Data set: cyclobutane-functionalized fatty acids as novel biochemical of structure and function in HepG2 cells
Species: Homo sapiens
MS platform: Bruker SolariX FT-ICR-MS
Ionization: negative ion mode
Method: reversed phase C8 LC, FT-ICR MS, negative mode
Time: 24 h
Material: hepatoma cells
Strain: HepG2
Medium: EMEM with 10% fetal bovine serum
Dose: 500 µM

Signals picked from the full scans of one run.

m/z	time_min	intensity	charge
875.541	25.20	5.4e5	1
826.538	25.21	1.3e6	-
902.557	25.21	3.2e5	1
738.490	25.23	1.3e7	1
254.850	25.23	9.2e5	-
810.508	25.23	6.0e5	-
246.178	25.24	8.3e5	3
369.262	25.24	1.9e5	2
1504.963	25.26	6.4e5	1
1477.949	25.26	3.7e5	1
561.479	25.26	2.4e5	-
738.455	25.26	2.3e5	-
661.491	25.26	2.0e5	-
863.541	25.27	2.4e6	1
738.474	25.27	9.8e5	1
901.554	25.27	5.1e5	-
255.185	25.29	5.2e5	-
738.525	25.29	2.2e5	-
1629.009	25.29	2.1e5	1
739.519	25.29	1.9e5	-
1002.737	25.30	4.6e5	-
764.504	25.32	2.0e7	1
254.851	25.32	1.1e6	3
1503.960	25.32	6.8e5	-
382.270	25.32	2.8e5	2
828.543	25.32	2.3e5	-
687.505	25.32	2.2e5	1
1529.980	25.33	7.9e5	1
1480.965	25.33	2.2e5	-
584.515	25.35	1.8e5	-
760.495	25.36	1.5e6	-
1453.953	25.38	2.6e5	1
1655.032	25.38	1.9e5	1
1479.964	25.39	2.8e5	-
761.498	25.42	6.4e5	1
611.477	25.42	5.5e5	1
724.313	25.42	4.7e5	1
1066.634	25.44	1.2e6	1
827.541	25.44	7.3e5	-
688.477	25.45	3.2e6	1
